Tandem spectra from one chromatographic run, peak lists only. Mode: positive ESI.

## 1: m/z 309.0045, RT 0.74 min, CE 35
>70%: 245.0829, 281.0512
30-70%: 266.9683
10-30%: 201.9890, 203.0685, 244.0849, 246.0582, 265.9979, 280.0612
<10%: 175.0230, 176.1050, 181.1104, 209.1719, 210.1825

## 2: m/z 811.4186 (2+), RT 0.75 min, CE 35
>70%: 736.9434
30-70%: 680.2526
10-30%: 666.2623, 681.0086, 788.4995, 1165.5537
<10%: 667.1786, 722.8196, 728.1382, 794.0463, 1066.5474, 1164.6340, 1166.6469, 1222.5717

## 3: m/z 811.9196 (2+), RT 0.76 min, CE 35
>70%: 737.1567
30-70%: 680.6298
10-30%: 737.9225, 789.0191, 1166.4214
<10%: 666.2926, 667.0229, 681.4379, 723.4953, 728.5568, 794.1138, 1066.6360, 1165.5051, 1223.5479

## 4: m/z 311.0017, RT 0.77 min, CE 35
>70%: 282.9982
30-70%: 247.0715, 268.9866
10-30%: 204.9666, 245.0924, 267.9503, 282.1207
<10%: 178.0513, 203.0264, 203.9785, 209.1231, 210.1247, 246.0940, 248.1326

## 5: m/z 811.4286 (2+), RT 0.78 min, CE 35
>70%: 736.9801
30-70%: 680.4179
10-30%: 666.1054, 722.9837, 736.2614, 788.4976, 1165.5349
<10%: 737.9122, 793.2309, 794.0733, 1066.5520, 1164.4189, 1166.6025, 1222.5049

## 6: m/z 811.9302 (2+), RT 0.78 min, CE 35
>70%: 737.4984
30-70%: 680.9426, 736.7684
10-30%: 680.1309, 723.2296, 788.9731, 794.2648, 1165.5698, 1166.5144
<10%: 666.2736, 667.0037, 802.5701, 1067.5989, 1223.5188

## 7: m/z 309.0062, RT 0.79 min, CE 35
>70%: 245.0517, 281.0300
30-70%: 267.0162
10-30%: 203.0154, 244.1391, 246.0370, 265.9517, 280.0720
<10%: 174.9614, 176.0915, 201.9574, 209.1379, 210.1225, 282.0120

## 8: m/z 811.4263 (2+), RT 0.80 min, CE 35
>70%: 736.9833
30-70%: 680.2053
10-30%: 666.2347, 680.9958, 722.9669, 788.6066, 1165.5286
<10%: 728.1892, 737.9276, 793.6435, 1066.5409, 1164.4849, 1166.5862, 1222.6842

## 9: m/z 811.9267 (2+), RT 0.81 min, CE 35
>70%: 737.5508
30-70%: 680.9602
10-30%: 666.7078, 680.2009, 723.5655, 736.6777, 789.0391, 1165.5039, 1166.4761
<10%: 722.7720, 794.1298, 1066.4539, 1067.4880, 1223.5464

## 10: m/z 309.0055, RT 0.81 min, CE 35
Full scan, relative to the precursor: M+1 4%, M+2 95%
>70%: 245.0326, 281.0233
30-70%: 267.0184
10-30%: 201.9856, 203.0572, 244.0099, 246.1283, 265.9054
<10%: 174.9697, 176.0435, 181.0471, 209.1348, 210.1990, 280.0730

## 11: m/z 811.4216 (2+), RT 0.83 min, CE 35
>70%: 736.7735
30-70%: 680.6505, 737.4738
10-30%: 666.2470, 679.9957, 723.1946, 788.5032, 793.9669, 1165.4839
<10%: 666.9943, 1066.4878, 1164.4490, 1166.5687, 1222.5609

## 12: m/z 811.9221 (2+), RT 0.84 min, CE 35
>70%: 737.5856
30-70%: 681.0056
10-30%: 680.2307, 723.5690, 736.7118, 788.8906, 1166.5508
<10%: 666.1269, 666.9324, 722.9069, 789.6467, 1067.4858, 1165.5378, 1223.5115

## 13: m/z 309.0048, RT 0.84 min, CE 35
>70%: 245.0108, 281.0226
30-70%: 267.0103
10-30%: 202.0283, 203.0414, 246.0963, 265.9930
<10%: 175.0680, 176.0391, 181.0589, 209.0698, 210.0914, 243.9940, 280.1004

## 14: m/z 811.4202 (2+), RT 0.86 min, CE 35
>70%: 736.7142
30-70%: 680.2480, 737.5275
10-30%: 666.2450, 681.0141, 722.7013, 788.2850, 793.5955, 1066.4208, 1165.5244
<10%: 728.0551, 789.0458, 1164.7384, 1222.5000

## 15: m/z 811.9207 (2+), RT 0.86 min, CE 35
>70%: 737.2167
30-70%: 680.9707
10-30%: 680.1871, 738.0356, 788.9907, 1166.5206
<10%: 666.9673, 723.5108, 793.8334, 794.5388, 1066.4949, 1067.4696, 1165.5465, 1223.5192

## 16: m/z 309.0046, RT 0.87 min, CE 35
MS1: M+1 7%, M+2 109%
>70%: 245.0171, 280.9832
30-70%: 266.9476
10-30%: 202.0197, 203.0578, 244.0179, 246.0338, 266.0555, 280.0947
<10%: 175.0315, 176.0013, 209.1650, 210.1534, 281.9009

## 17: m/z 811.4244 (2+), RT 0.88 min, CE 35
>70%: 736.7963
30-70%: 680.2372, 737.4781
10-30%: 666.2054, 723.0439, 788.5917, 793.6428, 1165.4724
<10%: 667.0046, 680.8627, 1066.4907, 1164.4724, 1166.4673, 1222.4410

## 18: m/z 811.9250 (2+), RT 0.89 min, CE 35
>70%: 737.5516
30-70%: 680.9536, 736.8765
10-30%: 666.8463, 680.2004, 723.2255, 788.9619, 1165.6013, 1166.5410
<10%: 666.1321, 728.5953, 794.1485, 1067.4460, 1223.6022

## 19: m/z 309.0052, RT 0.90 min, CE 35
>70%: 245.0492, 281.0034
30-70%: 266.9762
10-30%: 202.0288, 203.0178, 210.1707, 244.0527, 246.1041, 266.0045, 280.2679
<10%: 175.0081, 176.0555, 181.2072, 209.1287

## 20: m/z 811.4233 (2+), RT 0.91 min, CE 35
>70%: 736.8724
30-70%: 680.2444
10-30%: 666.3819, 1165.5068
<10%: 680.9924, 722.8317, 788.2596, 788.9109, 793.7353, 802.1298, 1066.4968, 1164.4508, 1166.3944, 1222.4990

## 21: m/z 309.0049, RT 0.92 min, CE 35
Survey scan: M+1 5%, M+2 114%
>70%: 245.0696, 281.0388
30-70%: 266.9063
10-30%: 202.0011, 203.0233, 210.1064, 244.1698, 246.0667, 265.9267, 280.2189
<10%: 175.0229, 175.9660, 181.1948, 209.1241

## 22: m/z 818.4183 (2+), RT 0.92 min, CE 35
>70%: 736.2717, 786.3828, 787.0379
30-70%: 679.8798, 680.5140, 736.9576, 777.7947, 778.5460, 801.1553, 1164.4653, 1165.5137
10-30%: 722.6620, 1065.4869, 1221.4919

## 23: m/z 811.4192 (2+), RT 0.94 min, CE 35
>70%: 736.7503
30-70%: 680.6411, 737.4700
10-30%: 666.5020, 679.9883, 722.9773, 788.4798, 1165.4802
<10%: 793.6147, 1065.4060, 1066.4670, 1164.4993, 1166.5046, 1222.5303

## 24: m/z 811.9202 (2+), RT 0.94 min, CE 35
>70%: 737.4568
30-70%: 680.9554, 736.6447
10-30%: 680.2308, 723.4711, 788.9863, 1166.5488
<10%: 666.1334, 666.8253, 794.5063, 802.6535, 1066.3945, 1165.5361, 1223.5112

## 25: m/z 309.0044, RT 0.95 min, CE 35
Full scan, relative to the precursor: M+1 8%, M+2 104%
>70%: 245.0807, 281.0548
30-70%: 266.9545
10-30%: 202.0405, 202.9989, 244.0814, 246.1682, 265.9173, 280.1770
<10%: 175.0182, 176.0520, 209.1315, 210.2010, 282.0186

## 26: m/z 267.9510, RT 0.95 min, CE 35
>70%: 239.9937
30-70%: 204.0184
10-30%: 202.0180
<10%: 166.0049, 167.0418, 168.0289, 175.8785, 225.0457

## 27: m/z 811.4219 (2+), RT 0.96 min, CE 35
>70%: 736.7887
30-70%: 680.5242, 737.4944
10-30%: 666.2309, 679.9099, 722.9654, 788.4664, 1165.5884
<10%: 728.1944, 793.8730, 1066.5183, 1164.8022, 1166.5125, 1222.4688

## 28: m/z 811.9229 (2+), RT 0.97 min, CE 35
>70%: 737.4250
30-70%: 680.9512
10-30%: 666.6313, 680.1841, 723.3231, 736.6758, 789.0390, 794.2136, 1165.5803, 1166.5055
<10%: 1066.5542, 1067.5006, 1164.5481, 1223.5198

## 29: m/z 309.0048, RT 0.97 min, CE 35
>70%: 245.0320, 281.0322
30-70%: 266.9128
10-30%: 202.0302, 203.0361, 246.1445, 265.9452, 280.0769
<10%: 174.9936, 175.9734, 181.1213, 209.0652, 210.1416, 244.0653

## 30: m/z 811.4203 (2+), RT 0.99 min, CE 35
>70%: 736.7427
30-70%: 680.2448, 737.4758
10-30%: 666.1432, 680.9753, 722.7173, 788.5416, 1165.5148
<10%: 723.4876, 728.0609, 794.0208, 1066.4634, 1164.5013, 1222.5026

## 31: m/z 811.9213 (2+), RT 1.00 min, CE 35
>70%: 737.2789
30-70%: 680.6729
10-30%: 666.8756, 681.4588, 723.5566, 736.3116, 738.0095, 788.8171, 794.1268, 1165.5510, 1166.5317
<10%: 666.1307, 722.9426, 789.5177

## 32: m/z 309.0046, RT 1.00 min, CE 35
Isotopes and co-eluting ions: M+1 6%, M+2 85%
>70%: 245.0682, 281.0172
30-70%: 267.0440
10-30%: 201.9832, 203.0344, 210.1024, 244.1078, 246.1318, 266.0137, 280.0534
<10%: 174.9443, 176.1097, 209.1196, 239.0021

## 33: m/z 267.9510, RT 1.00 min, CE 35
>70%: 239.9848
30-70%: 203.9974
10-30%: 202.0662
<10%: 166.0914, 167.0707, 168.1709, 174.0992, 176.0160, 224.9985

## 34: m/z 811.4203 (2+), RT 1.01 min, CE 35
>70%: 736.8162
30-70%: 680.2546
10-30%: 666.2170, 681.0800, 722.8268, 737.5502, 788.5311, 1165.5399
<10%: 723.4412, 793.7704, 1066.4542, 1164.5278, 1166.5258, 1222.5470

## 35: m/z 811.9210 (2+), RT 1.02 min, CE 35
>70%: 737.6613
30-70%: 680.3526, 681.0621, 736.9049
10-30%: 666.9946, 723.2139, 789.0251, 794.5287, 1067.5912, 1165.5803, 1166.5928
<10%: 802.5528, 1066.4628, 1223.6719

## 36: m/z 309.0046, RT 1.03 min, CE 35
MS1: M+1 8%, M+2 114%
>70%: 245.0482, 281.0103
30-70%: 266.9380
10-30%: 202.0678, 203.0688, 244.2110, 246.0925, 266.0436, 280.0776
<10%: 174.9944, 176.0349, 209.1575, 210.1175, 282.0722

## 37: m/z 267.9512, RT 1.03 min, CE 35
>70%: 239.9562
30-70%: 204.0611
10-30%: 202.0704
<10%: 166.0063, 167.0686, 168.0456, 169.1094, 174.0466, 176.0107, 225.0001

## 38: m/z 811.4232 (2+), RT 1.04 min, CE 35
>70%: 736.9193
30-70%: 680.2574
10-30%: 666.3746, 722.7891, 788.3057, 1165.5049
<10%: 680.8702, 728.2780, 789.0278, 793.7056, 1066.4774, 1164.4446, 1166.5381, 1222.5610

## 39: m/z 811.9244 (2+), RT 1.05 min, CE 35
>70%: 737.5842
30-70%: 680.2281, 680.9390, 736.8815
10-30%: 666.7436, 723.5402, 728.6213, 788.9661, 794.1514, 1165.4934, 1166.5144
<10%: 666.0928, 1066.4924, 1223.5511

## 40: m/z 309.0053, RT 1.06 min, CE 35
>70%: 245.0733, 281.0255
30-70%: 266.9752
10-30%: 202.0134, 203.0015, 210.1425, 244.2042, 246.1687, 265.9011, 279.9989
<10%: 174.9776, 176.0558, 181.1678, 209.1474

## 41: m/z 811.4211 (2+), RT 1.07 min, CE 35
>70%: 736.7804
30-70%: 680.1952, 737.5056
10-30%: 680.9849, 723.0063, 788.5285, 793.6769, 1165.4766
<10%: 666.2056, 666.9418, 1066.4858, 1164.5286, 1166.4839, 1222.5134

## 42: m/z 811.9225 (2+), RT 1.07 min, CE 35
>70%: 736.8794, 737.5508
30-70%: 680.2864, 681.0303, 789.0128
10-30%: 666.2117, 666.9868, 723.4366, 794.0613, 1165.5593, 1166.5233
<10%: 1067.5597, 1164.6111, 1223.4862

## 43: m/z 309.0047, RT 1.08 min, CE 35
>70%: 245.0505, 281.0472
30-70%: 266.8942
10-30%: 201.9601, 203.0572, 244.1814, 246.1294, 265.9352, 279.9877
<10%: 175.0253, 176.0513, 181.1217, 209.0925, 210.1976

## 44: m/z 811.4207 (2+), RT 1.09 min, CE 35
>70%: 736.7673
30-70%: 680.2787, 737.4721
10-30%: 666.3990, 681.0485, 722.7446, 788.5419, 1165.4978
<10%: 728.1461, 793.6014, 1066.3591, 1164.4460, 1166.5627, 1222.5253

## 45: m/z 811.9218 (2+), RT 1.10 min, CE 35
>70%: 737.3021
30-70%: 680.2769, 681.0454, 736.6647, 737.9592, 789.0085
10-30%: 667.0455, 723.5539, 1165.5511, 1166.5546
<10%: 794.5301, 1067.4830, 1164.4540, 1223.5150

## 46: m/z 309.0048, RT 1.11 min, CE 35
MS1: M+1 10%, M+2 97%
>70%: 245.0920, 281.0577
30-70%: 267.0416
10-30%: 201.9920, 203.0333, 244.0832, 246.1199, 265.9344, 280.1843
<10%: 175.0062, 176.0557, 181.1006, 209.1241, 210.1819

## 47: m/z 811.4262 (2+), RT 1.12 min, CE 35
>70%: 737.0783
30-70%: 680.2615
10-30%: 681.0041, 722.8104, 736.4225, 788.5327, 1165.5146
<10%: 666.1974, 728.0920, 793.6901, 1066.4646, 1164.5277, 1166.5295, 1222.5284

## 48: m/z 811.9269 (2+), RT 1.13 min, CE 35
>70%: 737.4703
30-70%: 680.9799
10-30%: 666.6585, 680.2259, 723.4884, 736.6807, 788.9665, 1166.5437
<10%: 794.1147, 1066.4653, 1067.4541, 1165.5359, 1222.5463, 1223.4496

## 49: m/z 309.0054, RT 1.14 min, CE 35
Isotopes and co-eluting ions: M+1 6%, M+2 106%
>70%: 245.0557, 281.0283
30-70%: 266.9890
10-30%: 202.0138, 203.0092, 210.0804, 244.0575, 245.9791, 265.9971, 280.0330
<10%: 175.1087, 176.0261, 181.2022, 209.1199

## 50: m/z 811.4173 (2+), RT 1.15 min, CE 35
>70%: 736.7560
30-70%: 680.2502, 737.4814
10-30%: 666.5040, 680.9891, 722.7844, 788.2772, 793.6953, 1066.4966, 1165.5586
<10%: 789.0651, 1164.6494, 1166.4471, 1222.5554

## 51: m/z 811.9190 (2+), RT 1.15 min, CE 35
>70%: 737.5421
30-70%: 680.8809, 736.9185
10-30%: 666.7138, 680.1458, 723.5726, 788.9918, 794.4992, 1165.5273, 1166.5305
<10%: 722.9172, 1067.4866, 1222.5807, 1223.5710

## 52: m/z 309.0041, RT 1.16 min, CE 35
>70%: 245.0214, 280.9957
30-70%: 266.9903
10-30%: 202.0675, 203.0305, 244.0016, 246.1563, 279.9904
<10%: 175.0824, 176.0678, 209.1549, 210.1299, 239.0917, 265.9245

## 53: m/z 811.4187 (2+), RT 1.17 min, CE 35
>70%: 736.9079
30-70%: 680.2617
10-30%: 666.2507, 680.9740, 722.7797, 788.5201, 1165.5609
<10%: 737.8858, 793.7141, 1065.4041, 1066.4487, 1164.5320, 1166.6113, 1222.5205

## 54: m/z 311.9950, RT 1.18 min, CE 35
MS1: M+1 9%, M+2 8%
>70%: 284.0062
30-70%: 246.0504, 248.0776, 269.9024
10-30%: 203.9468
<10%: 177.0822, 182.0974, 206.0342, 209.1744, 210.1845, 211.1175, 242.0287, 247.0432, 249.0769

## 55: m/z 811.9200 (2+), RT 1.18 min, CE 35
>70%: 737.3536
30-70%: 680.9460, 736.6667
10-30%: 666.9697, 680.1566, 723.3782, 737.9879, 788.8301, 794.1861, 1166.4377
<10%: 666.1435, 1066.5265, 1165.5002, 1223.5518

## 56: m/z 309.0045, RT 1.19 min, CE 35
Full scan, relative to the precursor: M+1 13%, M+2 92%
>70%: 245.0822, 281.0157
30-70%: 266.9962
10-30%: 201.9377, 202.9556, 244.1439, 246.1069, 265.9110, 279.9620
<10%: 175.0727, 176.0572, 209.1154, 210.2393, 282.1008

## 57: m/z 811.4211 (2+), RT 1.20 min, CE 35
>70%: 736.7833
30-70%: 680.2563, 737.4901
10-30%: 666.2000, 680.9998, 723.0211, 788.2979, 793.6131, 1165.5382
<10%: 666.9865, 788.9697, 1066.5028, 1164.5248, 1222.5220

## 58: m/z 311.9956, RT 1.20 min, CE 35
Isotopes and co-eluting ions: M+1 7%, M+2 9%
>70%: 283.9908
30-70%: 246.0157, 269.9407
10-30%: 204.0770, 206.0454, 248.0454
<10%: 177.0602, 179.0872, 209.1353, 210.1085, 211.1132, 242.0756, 247.0452, 249.1306

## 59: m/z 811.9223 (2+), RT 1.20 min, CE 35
>70%: 737.4469
30-70%: 680.5791, 736.6913
10-30%: 666.9337, 681.4668, 723.1639, 788.9848, 794.1682, 1166.4973
<10%: 666.1339, 728.6143, 1066.5020, 1165.4702, 1223.5316

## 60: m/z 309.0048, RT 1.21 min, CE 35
>70%: 245.0927, 281.0031
10-30%: 202.0360, 203.0457, 244.1500, 246.1498, 265.9494, 266.9218, 280.0299
<10%: 174.8936, 176.0245, 181.1070, 209.1114, 210.2121

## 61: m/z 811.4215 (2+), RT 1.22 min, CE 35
>70%: 736.7313
30-70%: 680.2728, 737.4873
10-30%: 666.3168, 681.0115, 722.8348, 788.4820, 793.6905, 1165.5487
<10%: 995.5545, 1066.4780, 1164.5476, 1166.4216, 1222.5481

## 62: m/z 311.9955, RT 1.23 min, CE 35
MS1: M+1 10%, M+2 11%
>70%: 283.9599
30-70%: 246.0124, 270.0111
10-30%: 204.0300, 248.0583
<10%: 177.1005, 205.9568, 208.0869, 209.1920, 210.1223, 211.0758, 242.0623, 247.1331, 249.0365

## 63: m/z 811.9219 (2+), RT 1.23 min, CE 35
>70%: 737.4545
30-70%: 680.6197, 736.6550
10-30%: 666.6917, 681.4914, 723.1900, 788.9968, 794.3653, 1165.4873, 1166.5220
<10%: 724.0573, 728.4297, 1067.4486, 1223.5073

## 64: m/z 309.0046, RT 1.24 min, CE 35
>70%: 245.0351, 280.9979
30-70%: 266.9656
10-30%: 202.1528, 203.0187, 246.1081, 266.0195, 280.0562
<10%: 175.0298, 176.0406, 181.1387, 209.1491, 210.1257, 244.0984

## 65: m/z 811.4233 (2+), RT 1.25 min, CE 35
>70%: 736.8292
30-70%: 680.1952
10-30%: 666.1817, 681.0433, 722.8572, 737.5320, 788.3336, 793.7577, 1165.4995
<10%: 728.1079, 789.1202, 1164.5271, 1166.5045, 1222.5074

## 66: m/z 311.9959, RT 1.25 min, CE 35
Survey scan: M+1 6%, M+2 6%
>70%: 284.0026
30-70%: 246.0517, 248.0524, 270.0231
10-30%: 204.0519, 206.0158
<10%: 176.9846, 181.9636, 208.1048, 210.0474, 211.0731, 241.9344, 247.0317, 249.0146

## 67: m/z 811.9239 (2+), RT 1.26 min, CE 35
>70%: 737.5456
30-70%: 680.3132, 681.0096, 736.8770
10-30%: 666.6429, 723.4642, 788.9462, 794.0945, 1165.5562, 1166.5525, 1223.5520
<10%: 728.1046, 1067.4038, 1164.5330

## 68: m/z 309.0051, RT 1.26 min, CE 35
>70%: 245.0635, 281.0793
30-70%: 266.9614
10-30%: 201.9110, 202.9426, 209.1415, 244.0765, 246.0750, 265.9839, 280.0607
<10%: 174.9477, 175.9754, 210.0937, 282.0785

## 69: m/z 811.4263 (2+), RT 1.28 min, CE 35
>70%: 736.7784
30-70%: 680.2441, 737.4947
10-30%: 666.5234, 680.9734, 722.8278, 788.5396, 1165.5504
<10%: 728.1406, 793.8008, 1065.3958, 1066.4471, 1164.5032, 1222.4921

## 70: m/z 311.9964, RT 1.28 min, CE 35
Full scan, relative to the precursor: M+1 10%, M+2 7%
>70%: 283.9898
30-70%: 246.1190, 270.0483
10-30%: 203.9780, 248.0494
<10%: 176.9585, 178.9776, 206.0302, 209.0812, 210.1174, 211.1161, 242.0176, 247.1043, 249.1690

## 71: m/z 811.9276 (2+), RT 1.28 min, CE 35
>70%: 737.5400
30-70%: 680.9354, 736.7390
10-30%: 666.9995, 680.1809, 723.2081, 788.9491, 794.2479, 1165.5842, 1166.4984
<10%: 802.5491, 1067.5417, 1164.5488, 1223.5961

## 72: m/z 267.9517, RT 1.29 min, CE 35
>70%: 239.8857
30-70%: 204.0624
10-30%: 201.9760
<10%: 166.0634, 167.0319, 167.9831, 176.0926, 224.9996

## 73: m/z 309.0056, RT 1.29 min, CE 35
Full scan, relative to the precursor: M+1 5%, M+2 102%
>70%: 245.0435, 281.0201
30-70%: 267.0534
10-30%: 201.9993, 203.0162, 246.0297, 266.0112, 280.0065
<10%: 175.0053, 175.9728, 209.0808, 210.1627, 244.0976, 282.0479

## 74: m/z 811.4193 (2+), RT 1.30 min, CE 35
>70%: 736.9736
30-70%: 680.1596
10-30%: 666.1374, 680.8188, 722.7635, 736.3005, 788.5926, 793.6962, 1165.5505
<10%: 802.2691, 1066.4652, 1164.6243, 1166.5833, 1222.5251

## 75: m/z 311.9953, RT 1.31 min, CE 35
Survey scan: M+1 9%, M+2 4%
>70%: 284.0257
30-70%: 246.0843, 269.9605
10-30%: 203.9645, 248.0424
<10%: 176.9909, 178.9673, 206.0536, 209.0853, 210.0986, 211.1486, 227.0324, 247.1392, 249.0401

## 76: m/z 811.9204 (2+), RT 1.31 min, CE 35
>70%: 737.4567
30-70%: 680.6017, 736.6506
10-30%: 666.2841, 728.4315, 788.8125, 794.1225, 1165.4808, 1166.5205
<10%: 667.0103, 681.4948, 723.3052, 789.4808, 1223.5308

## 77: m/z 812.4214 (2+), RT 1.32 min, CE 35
>70%: 737.0638, 737.8288
30-70%: 680.5886, 681.3144, 789.2535
10-30%: 666.4920, 667.3779, 723.6817, 738.5363, 794.5394, 1165.4917, 1166.5001, 1167.5706
<10%: 681.9990

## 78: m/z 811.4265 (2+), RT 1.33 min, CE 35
>70%: 736.9449
30-70%: 680.2854
10-30%: 788.5687, 1165.4568
<10%: 666.2205, 681.0795, 722.8387, 728.0816, 737.9031, 794.2080, 1066.5559, 1164.5105, 1166.4646, 1222.5714

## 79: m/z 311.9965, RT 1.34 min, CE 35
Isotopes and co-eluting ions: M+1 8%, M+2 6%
>70%: 283.9199
30-70%: 246.0318, 248.0814, 269.8958
10-30%: 204.0110
<10%: 177.0692, 206.0588, 209.0342, 210.0860, 211.1501, 227.0288, 242.0495, 246.9927, 249.1310

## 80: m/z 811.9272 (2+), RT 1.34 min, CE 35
>70%: 737.5189
30-70%: 680.9305, 736.7932
10-30%: 666.9310, 680.1931, 723.2612, 788.9689, 1165.5237, 1166.4744
<10%: 666.0988, 793.8060, 794.4214, 1067.4490, 1223.5188

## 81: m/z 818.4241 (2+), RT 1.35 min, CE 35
>70%: 786.5676
30-70%: 680.0306, 736.3043, 777.9711, 1164.4957
10-30%: 736.9553, 744.5799, 801.5537, 1065.3518, 1165.4692, 1221.4871
<10%: 665.8595, 722.4116, 994.4417

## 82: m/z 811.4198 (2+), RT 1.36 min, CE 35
>70%: 737.1048
30-70%: 680.3621
10-30%: 666.2217, 723.0168, 736.3058, 788.5390, 1165.4927
<10%: 681.4218, 793.4061, 794.0363, 802.1133, 1066.4633, 1164.4777, 1222.5258

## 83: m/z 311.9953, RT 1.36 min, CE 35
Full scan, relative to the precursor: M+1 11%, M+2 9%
>70%: 284.0076
30-70%: 246.0577, 269.9263
10-30%: 203.9859, 248.0767
<10%: 177.0851, 178.8797, 206.0188, 208.2056, 210.1086, 211.1928, 242.0308, 247.1634, 249.1202

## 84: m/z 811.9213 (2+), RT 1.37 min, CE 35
>70%: 737.4473
30-70%: 680.8748, 736.6512
10-30%: 666.9307, 680.1238, 789.0214, 794.2042, 1166.5797
<10%: 681.5286, 722.8254, 723.5406, 1067.5088, 1164.5468, 1165.6024

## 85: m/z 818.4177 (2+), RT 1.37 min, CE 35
>70%: 786.5672
30-70%: 679.9918, 736.2984, 777.8174, 1164.4921
10-30%: 665.9894, 722.5699, 737.0198, 744.4045, 778.4816, 801.0921, 1065.3479, 1165.5732, 1221.5902

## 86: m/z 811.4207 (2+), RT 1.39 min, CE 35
>70%: 736.9447
30-70%: 680.4905
10-30%: 666.1996, 722.9820, 788.4904, 1165.4839
<10%: 679.8286, 728.2589, 737.8943, 793.5494, 1066.4540, 1164.4817, 1166.4252, 1222.5542

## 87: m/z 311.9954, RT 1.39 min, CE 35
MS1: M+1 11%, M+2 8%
>70%: 284.0273
30-70%: 246.0487, 269.9209
10-30%: 203.9901, 205.9516, 248.0942
<10%: 177.0113, 178.9700, 209.1465, 210.2271, 211.1470, 242.0272, 247.1170, 249.1303

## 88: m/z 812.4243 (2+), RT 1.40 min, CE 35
>70%: 737.3008, 738.0392
30-70%: 680.5527, 681.4226, 789.4469
10-30%: 667.2288, 723.1393, 723.9938, 794.2988, 795.1402, 1165.5012, 1166.4836, 1167.4640
<10%: 729.0247

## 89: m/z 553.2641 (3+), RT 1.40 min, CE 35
>70%: 690.4983
30-70%: 541.7664, 575.4857, 631.8431
10-30%: 425.7249, 527.9977, 529.4195, 532.1206, 621.6844, 632.5318, 676.5605, 701.4075, 733.0789, 747.1319

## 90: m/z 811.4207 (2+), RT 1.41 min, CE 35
>70%: 736.9365
30-70%: 680.6201
10-30%: 666.2547, 680.0062, 788.5558, 1165.4727
<10%: 666.9641, 722.8463, 728.0158, 793.6119, 1066.4778, 1164.5311, 1166.5483, 1222.5676

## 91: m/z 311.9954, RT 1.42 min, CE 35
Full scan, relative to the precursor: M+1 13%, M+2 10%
>70%: 283.9567
30-70%: 246.0081, 269.8908
10-30%: 204.0215, 248.0506
<10%: 177.0177, 179.0150, 182.0106, 206.0779, 210.1875, 211.1898, 242.0955, 247.0496, 249.1469

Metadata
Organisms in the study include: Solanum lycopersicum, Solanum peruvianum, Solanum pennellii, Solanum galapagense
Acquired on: LTQ-FT (Thermo Fisher Scientific)
Sample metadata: cultivar: LA0372; organism: Solanum peruvianum; tissue: fruit
Data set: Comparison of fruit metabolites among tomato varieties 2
